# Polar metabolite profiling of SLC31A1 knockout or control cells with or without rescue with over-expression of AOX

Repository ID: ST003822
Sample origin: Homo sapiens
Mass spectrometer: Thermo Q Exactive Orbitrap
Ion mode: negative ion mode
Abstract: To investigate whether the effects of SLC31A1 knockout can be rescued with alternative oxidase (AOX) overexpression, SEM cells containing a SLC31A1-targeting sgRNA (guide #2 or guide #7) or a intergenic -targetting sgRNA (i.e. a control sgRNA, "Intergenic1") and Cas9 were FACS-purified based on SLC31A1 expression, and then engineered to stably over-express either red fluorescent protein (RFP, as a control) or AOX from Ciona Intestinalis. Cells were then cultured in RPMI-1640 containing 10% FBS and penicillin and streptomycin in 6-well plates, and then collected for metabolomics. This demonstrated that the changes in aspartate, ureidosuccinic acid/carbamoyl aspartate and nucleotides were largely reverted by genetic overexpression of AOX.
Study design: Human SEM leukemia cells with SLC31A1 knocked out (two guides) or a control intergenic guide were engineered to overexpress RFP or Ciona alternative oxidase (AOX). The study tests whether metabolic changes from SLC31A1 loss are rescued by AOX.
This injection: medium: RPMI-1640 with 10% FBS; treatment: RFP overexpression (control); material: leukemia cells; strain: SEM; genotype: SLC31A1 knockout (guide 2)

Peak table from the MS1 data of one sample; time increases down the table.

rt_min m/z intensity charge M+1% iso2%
11.45 261.006 1.9e5 - - -
11.45 186.965 1.4e5 - - -
11.45 202.942 1.4e5 - - -
11.45 262.025 1.3e5 - - -
11.45 171.103 1.2e5 - - -
11.45 232.015 8.8e4 - - -
11.45 408.059 8.5e4 - - -
11.45 521.059 8.3e4 - - -
11.45 201.052 8.3e4 - - -
11.47 305.063 1.4e5 - - -
11.48 200.966 1.8e5 - - -
11.48 153.031 1.7e5 - - -
11.48 200.953 1.6e5 - - -
11.48 410.047 1.2e5 1 16 -
11.48 161.046 1.1e5 - - -
11.48 148.033 1.1e5 - - -
11.48 139.994 9.2e4 - - -
11.48 146.046 9.1e4 - - -
11.48 234.031 7.4e4 - - -
11.51 364.053 3.2e5 1 23 -
11.51 110.970 2.3e5 - - -
11.51 265.020 2.2e5 - - -
11.51 273.006 1.2e5 - - -
11.51 251.078 7.4e4 - - -
11.53 281.016 7.6e4 - - -
11.53 204.999 9.4e5 1 8 -
11.53 197.978 2.7e5 - - -
11.53 88.966 2.0e5 - - -
11.53 269.015 9.4e4 - - -
11.53 310.050 7.7e4 - - -
11.53 293.534 7.7e4 - - -
11.56 203.020 1.0e6 1 7 -
11.56 409.044 6.8e5 - - -
11.56 303.036 3.6e5 - - -
11.56 210.973 2.7e5 - - -
11.56 321.009 2.2e5 1 19 -
11.56 235.010 1.8e5 - - -
11.56 471.100 1.5e5 1 12 -
11.56 408.047 1.5e5 - - -
11.56 197.914 1.1e5 - - -
